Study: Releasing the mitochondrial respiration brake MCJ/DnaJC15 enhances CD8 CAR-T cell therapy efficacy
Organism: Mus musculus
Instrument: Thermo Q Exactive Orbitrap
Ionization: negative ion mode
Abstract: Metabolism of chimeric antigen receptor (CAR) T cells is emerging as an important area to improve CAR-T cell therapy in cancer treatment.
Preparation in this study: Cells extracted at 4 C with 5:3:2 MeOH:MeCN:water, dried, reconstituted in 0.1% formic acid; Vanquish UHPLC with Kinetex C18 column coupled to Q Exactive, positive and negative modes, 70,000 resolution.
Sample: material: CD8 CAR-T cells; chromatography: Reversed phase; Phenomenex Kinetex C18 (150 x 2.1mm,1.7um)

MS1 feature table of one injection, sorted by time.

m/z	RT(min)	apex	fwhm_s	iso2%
174.840	0.61	7.8e4	3	-
154.869	0.61	6.5e4	4	-
141.031	0.61	6.4e4	3	-
360.070	0.61	6.2e4	3	-
258.038	0.61	6.1e4	3	-
174.947	0.61	5.7e4	2	-
99.926	0.61	5.6e4	3	-
166.837	0.62	5.1e5	4	-
80.975	0.62	3.5e5	2	-
88.040	0.62	3.3e5	3	-
245.043	0.62	2.4e5	2	-
259.022	0.62	2.2e5	3	-
184.986	0.62	2.0e5	2	-
195.051	0.62	1.8e5	4	-
165.040	0.62	1.4e5	3	-
100.934	0.62	1.2e5	3	-
338.989	0.62	1.2e5	3	-
169.831	0.62	1.2e5	4	-
78.959	0.62	9.8e4	4	-
189.052	0.62	8.7e4	3	-
785.003	0.62	8.1e4	1	-
838.006	0.62	7.8e4	1	-
102.020	0.62	7.6e4	4	-
252.942	0.62	6.8e4	3	-
172.843	0.62	6.3e4	4	-
315.042	0.62	4.5e5	3	-
191.020	0.62	3.6e5	2	-
308.099	0.62	3.2e5	3	-
193.979	0.62	1.9e5	2	-
155.866	0.62	1.5e5	4	-
837.340	0.62	1.1e5	1	-
565.048	0.62	1.0e5	2	-
695.334	0.62	9.5e4	1	-
695.998	0.62	8.8e4	2	-
836.009	0.62	8.4e4	2	-
836.675	0.62	8.2e4	1	-
356.983	0.62	6.9e4	1	-
301.983	0.62	6.2e4	1	-
199.969	0.62	6.1e4	2	-
171.006	0.62	6.0e4	3	-
148.864	0.63	4.8e5	2	-
168.832	0.63	4.7e5	4	-
70.946	0.63	3.2e5	2	-
140.976	0.63	3.1e5	1	-
142.973	0.63	2.8e5	2	-
174.956	0.63	2.5e5	3	-
72.943	0.63	2.4e5	2	-
195.976	0.63	2.2e5	2	-
87.973	0.63	1.6e5	2	-
197.973	0.63	1.2e5	2	-
89.970	0.63	1.2e5	1	-
694.667	0.63	9.4e4	1	-
170.829	0.63	9.3e4	3	-
330.481	0.63	8.4e4	1	-
241.012	0.63	8.3e4	2	-
125.946	0.63	7.9e4	1	-
253.086	0.63	7.8e4	3	-
693.336	0.63	6.1e4	1	-
123.949	0.63	6.1e4	2	-
329.483	0.63	5.8e4	1	-
239.017	0.63	5.9e5	1	-
197.808	0.63	5.6e5	4	47
135.030	0.63	5.6e5	2	-
128.892	0.63	5.5e5	1	92
195.811	0.63	4.1e5	4	-
159.845	0.63	3.1e5	3	-
161.842	0.63	2.7e5	3	-
82.972	0.63	2.3e5	4	-
132.886	0.63	1.7e5	1	-
200.932	0.63	1.2e5	1	-
341.999	0.63	9.6e4	3	-
140.012	0.63	6.8e4	2	-
104.035	0.64	5.5e5	1	-
210.932	0.64	4.8e5	1	-
204.004	0.64	4.7e5	4	-
131.046	0.64	4.7e5	1	-
262.784	0.64	4.1e5	1	-
80.975	0.64	3.9e5	2	-
189.989	0.64	3.8e5	1	-
204.825	0.64	3.5e5	1	-
200.965	0.64	3.2e5	1	-
264.781	0.64	2.9e5	1	-
260.787	0.64	2.7e5	1	-
202.828	0.64	2.3e5	1	-
155.911	0.64	1.6e5	1	-
110.970	0.64	1.5e5	1	-
156.896	0.64	1.4e5	1	-
191.986	0.64	1.2e5	1	-
157.908	0.64	1.2e5	1	-
198.088	0.64	1.1e5	1	-
206.822	0.64	1.1e5	1	-
119.947	0.64	5.1e5	1	-
332.016	0.64	5.0e5	1	-
225.986	0.64	3.8e5	1	-
284.775	0.64	3.4e5	1	-
276.055	0.64	2.8e5	1	-
146.947	0.64	2.0e5	1	-
334.791	0.65	5.4e5	1	-
338.785	0.65	4.9e5	1	-
181.966	0.65	3.9e5	2	-
284.846	0.65	2.0e5	1	-
496.808	0.65	6.2e5	1	-
436.852	0.65	6.1e5	2	-
302.874	0.65	5.9e5	1	-
464.732	0.65	5.8e5	1	-
438.849	0.65	5.8e5	2	-
470.766	0.65	5.6e5	1	-
532.719	0.65	5.6e5	1	-
348.814	0.65	5.1e5	1	-
622.753	0.65	5.0e5	1	-
538.754	0.65	4.8e5	1	-
222.868	0.65	4.7e5	1	-
162.912	0.65	4.6e5	2	-
406.773	0.65	4.6e5	1	-
402.779	0.65	4.3e5	1	-
416.802	0.65	4.2e5	1	-
484.790	0.65	3.9e5	2	-
494.810	0.65	3.8e5	1	-
554.766	0.65	3.7e5	1	-
624.751	0.65	3.5e5	1	-
428.820	0.65	3.5e5	1	-
360.833	0.65	3.4e5	1	-
282.824	0.65	3.3e5	1	-
668.693	0.65	3.3e5	1	-
566.792	0.65	2.7e5	2	-
118.970	0.65	2.7e5	3	-
426.823	0.65	2.7e5	1	-
562.797	0.65	2.5e5	2	-
358.836	0.65	2.2e5	1	-
205.017	0.65	1.9e5	2	-
183.963	0.65	1.4e5	2	-
74.962	0.65	1.2e5	3	-
161.994	0.65	1.1e5	1	-
632.783	0.66	5.9e5	2	-
368.865	0.66	5.7e5	1	-
564.795	0.66	5.5e5	1	-
606.741	0.66	5.0e5	1	-
358.843	0.66	5.0e5	2	-
542.748	0.66	4.9e5	1	-
232.897	0.66	4.8e5	2	-
676.726	0.66	4.4e5	1	-
610.734	0.66	4.2e5	2	-
700.770	0.66	4.1e5	1	-
426.831	0.66	3.9e5	2	-
552.778	0.66	3.9e5	2	-
630.786	0.66	3.3e5	2	-
698.773	0.66	3.1e5	2	-
678.722	0.66	3.1e5	2	-
690.742	0.66	3.0e5	1	-
620.763	0.66	2.7e5	2	-
688.749	0.66	2.7e5	2	-
528.883	0.66	2.5e5	2	-
674.728	0.66	2.2e5	2	-
566.753	0.66	2.1e5	2	-
382.887	0.66	2.1e5	2	-
302.835	0.66	2.0e5	2	-
624.712	0.66	2.0e5	2	-
498.805	0.66	2.0e5	1	-
462.893	0.66	1.6e5	1	-
372.859	0.66	1.5e5	2	-
430.779	0.66	1.5e5	3	-
304.871	0.66	1.5e5	1	-
394.906	0.66	1.3e5	2	-
628.796	0.66	6.1e5	2	-
616.770	0.66	5.7e5	2	-
402.938	0.66	5.1e5	2	-
640.814	0.66	5.0e5	2	-
242.918	0.66	4.9e5	2	-
686.755	0.66	4.1e5	1	-
203.020	0.66	3.9e5	3	-
696.783	0.66	3.7e5	2	-
334.950	0.66	3.6e5	2	-
694.786	0.66	3.6e5	2	-
710.798	0.66	3.5e5	2	-
684.757	0.66	3.5e5	1	-
718.830	0.66	3.0e5	1	-
184.960	0.66	3.0e5	2	-
244.916	0.66	2.8e5	2	-
634.780	0.66	2.7e5	1	-
312.864	0.66	2.7e5	3	-
494.818	0.66	2.5e5	2	-
576.782	0.66	2.4e5	2	-
664.859	0.66	2.4e5	2	-
156.028	0.66	2.4e5	1	-
562.806	0.66	2.2e5	1	-
614.930	0.66	2.2e5	2	-
634.741	0.66	2.1e5	2	-
438.810	0.66	2.0e5	2	-
392.909	0.66	1.9e5	1	-
654.831	0.66	1.7e5	1	-
766.761	0.66	1.7e5	2	-
652.801	0.66	1.7e5	2	-
440.846	0.66	1.7e5	1	-
590.798	0.66	1.6e5	2	-
564.757	0.66	1.6e5	2	-
496.769	0.66	1.3e5	1	-
584.853	0.66	6.0e5	2	-
470.925	0.66	5.9e5	2	-
458.907	0.66	5.7e5	2	-
626.799	0.66	5.3e5	2	-
538.912	0.66	5.3e5	2	-
650.843	0.66	5.0e5	2	-
660.872	0.66	4.9e5	2	-
642.811	0.66	4.7e5	2	-
580.865	0.66	4.3e5	2	-
490.981	0.66	4.3e5	2	-
646.856	0.66	3.2e5	2	-
704.815	0.66	3.1e5	1	-
708.802	0.66	2.9e5	2	-
530.881	0.66	2.8e5	2	-
644.770	0.66	2.4e5	2	-
460.896	0.66	2.4e5	2	-
720.827	0.66	2.3e5	1	-
530.842	0.66	2.2e5	2	-
754.742	0.66	2.2e5	2	-
304.833	0.66	2.2e5	2	-
436.860	0.66	2.1e5	1	-
742.874	0.66	2.0e5	1	-
706.812	0.66	1.9e5	2	-
508.834	0.66	1.8e5	2	-
352.074	0.66	1.8e5	2	-
762.930	0.66	1.7e5	2	-
130.957	0.66	1.7e5	4	-
349.024	0.66	1.7e5	2	-
141.017	0.66	1.5e5	2	-
714.844	0.66	1.5e5	2	-
532.839	0.66	1.5e5	2	-
118.051	0.66	1.4e5	2	-
406.983	0.66	1.2e5	2	-
143.035	0.67	6.1e5	2	-
319.095	0.67	6.0e5	2	-
420.996	0.67	6.0e5	3	-
497.172	0.67	5.9e5	2	-
548.941	0.67	5.7e5	2	-
344.979	0.67	5.6e5	2	-
588.898	0.67	5.1e5	2	-
606.900	0.67	4.9e5	2	-
254.944	0.67	4.7e5	2	-
458.868	0.67	4.7e5	2	-
455.069	0.67	4.6e5	2	-
652.840	0.67	4.5e5	1	-
526.855	0.67	4.5e5	2	-
516.826	0.67	4.4e5	2	-
526.894	0.67	4.3e5	2	-
387.082	0.67	4.2e5	2	-
523.057	0.67	3.9e5	2	-
558.968	0.67	3.6e5	2	-
468.897	0.67	3.5e5	2	-
540.871	0.67	3.4e5	2	-
649.003	0.67	3.2e5	2	-
400.909	0.67	3.2e5	2	-
616.928	0.67	3.1e5	2	-
380.852	0.67	3.1e5	2	-
624.959	0.67	3.1e5	2	-
518.824	0.67	3.0e5	2	-
594.882	0.67	3.0e5	2	-
596.871	0.67	3.0e5	2	-
728.859	0.67	3.0e5	1	-
238.091	0.67	3.0e5	2	-
448.839	0.67	3.0e5	2	-
574.785	0.67	2.9e5	2	-
131.035	0.67	2.8e5	3	-
584.814	0.67	2.8e5	2	-
314.932	0.67	2.8e5	2	-
368.872	0.67	2.7e5	2	-
626.956	0.67	2.6e5	2	-
472.884	0.67	2.6e5	2	-
674.887	0.67	2.5e5	2	-
191.995	0.67	2.5e5	2	-
608.859	0.67	2.4e5	1	-
172.958	0.67	2.4e5	5	-
684.914	0.67	2.4e5	2	-
642.773	0.67	2.3e5	2	-
659.032	0.67	2.3e5	1	-
404.896	0.67	2.3e5	2	-
598.868	0.67	2.3e5	1	-
382.849	0.67	2.2e5	2	-
445.041	0.67	2.0e5	2	-
392.878	0.67	2.0e5	1	-
254.906	0.67	2.0e5	2	-
462.855	0.67	2.0e5	2	-
750.904	0.67	1.8e5	2	-
311.024	0.67	1.8e5	2	-
600.827	0.67	1.8e5	1	-
586.811	0.67	1.7e5	2	-
281.037	0.67	1.6e5	2	-
472.921	0.67	1.6e5	3	-
666.817	0.67	1.5e5	1	-
338.995	0.67	1.4e5	2	-
85.029	0.67	1.2e5	1	-
577.029	0.67	5.8e5	2	-
634.987	0.67	5.3e5	2	-
488.984	0.67	5.2e5	3	-
645.016	0.67	4.8e5	2	-
556.971	0.67	4.6e5	2	-
390.881	0.67	4.5e5	2	-
284.086	0.67	4.4e5	3	-
332.922	0.67	3.8e5	2	-
638.825	0.67	3.7e5	2	-
217.048	0.67	3.3e5	2	-
702.975	0.67	3.2e5	2	-
581.016	0.67	3.0e5	2	-
591.044	0.67	2.8e5	2	-
414.925	0.67	2.7e5	2	-
154.062	0.67	2.7e5	2	-
770.962	0.67	2.6e5	1	-
478.955	0.67	2.6e5	3	-
594.843	0.67	2.6e5	2	-
692.946	0.67	2.6e5	2	-
568.996	0.67	2.5e5	2	-
264.934	0.67	2.4e5	2	-
149.046	0.67	2.3e5	2	-
482.912	0.67	2.2e5	2	-
450.836	0.67	2.1e5	2	-
752.902	0.67	2.1e5	1	-
506.798	0.67	2.1e5	2	-
760.933	0.67	2.0e5	1	-
128.005	0.67	2.0e5	2	-
324.890	0.67	1.9e5	2	-
508.795	0.67	1.8e5	2	-
367.105	0.67	1.7e5	2	-
550.900	0.67	1.6e5	1	-
346.937	0.67	1.6e5	2	-
336.909	0.67	1.5e5	2	-
322.893	0.68	4.5e5	2	-
513.028	0.68	2.9e5	2	-
246.945	0.68	2.8e5	3	-
128.960	0.68	2.4e5	3	-
460.865	0.68	1.9e5	2	-
648.853	0.68	1.6e5	1	-
570.987	0.68	1.3e5	2	-
377.053	0.68	1.3e5	2	-
281.081	0.68	1.3e5	2	-
422.993	0.68	3.8e5	2	-
241.092	0.68	3.5e5	2	-
110.976	0.68	3.4e5	2	-
378.918	0.68	3.2e5	1	-
324.947	0.68	2.3e5	2	-
238.088	0.68	1.9e5	2	-
555.131	0.68	1.6e5	2	-
460.921	0.68	1.5e5	1	-
288.953	0.68	1.5e5	2	-
205.053	0.68	1.2e5	2	-
281.098	0.68	1.1e5	1	-
94.981	0.68	9.5e4	2	-
99.009	0.68	8.8e4	2	-
322.069	0.69	4.2e5	1	-
256.959	0.69	3.5e5	4	-
392.934	0.69	3.4e5	2	-
310.931	0.69	2.6e5	3	-
84.991	0.69	2.5e5	4	-
446.906	0.69	2.1e5	1	-
368.890	0.69	2.0e5	2	-
436.877	0.69	1.4e5	2	-
242.052	0.69	1.1e5	1	-
240.982	0.69	8.0e4	2	-
104.021	0.69	3.6e5	2	-
256.059	0.69	2.6e5	2	-
226.966	0.69	2.1e5	2	-
382.905	0.69	1.3e5	2	-
138.988	0.69	1.2e5	1	-
284.846	0.69	1.2e5	1	-
414.961	0.69	1.1e5	2	-
259.073	0.69	9.2e4	2	-
357.003	0.69	8.9e4	1	-
294.804	0.69	8.0e4	1	-
302.899	0.69	6.2e4	2	-
268.801	0.70	6.1e5	2	-
146.966	0.70	4.6e5	1	-
119.947	0.70	3.8e5	1	-
270.798	0.70	3.6e5	2	-
410.967	0.70	3.0e5	4	-
300.902	0.70	1.7e5	3	-
272.795	0.70	1.7e5	1	-
121.944	0.70	1.5e5	1	-
349.069	0.70	1.1e5	2	-
226.887	0.70	8.3e4	1	-
475.190	0.70	8.1e4	2	-
150.026	0.70	7.9e4	1	-
368.983	0.70	7.2e4	1	-
250.835	0.70	6.4e4	1	-
242.943	0.70	6.0e5	4	-
266.804	0.70	3.7e5	2	-
190.998	0.70	3.0e5	1	-
190.002	0.70	2.2e5	1	-
159.009	0.70	2.0e5	1	-
114.056	0.70	2.0e5	2	-
146.947	0.70	1.7e5	2	-
158.012	0.70	1.7e5	1	-
290.873	0.70	1.5e5	2	-
178.018	0.70	1.5e5	1	-
216.937	0.70	1.2e5	2	-
358.861	0.70	1.2e5	2	-
314.918	0.70	1.1e5	2	-
377.086	0.70	1.1e5	3	-
157.037	0.70	1.1e5	2	-
326.760	0.70	1.1e5	1	-
121.012	0.70	1.0e5	1	-
74.962	0.70	9.9e4	1	-
154.881	0.70	9.0e4	1	-
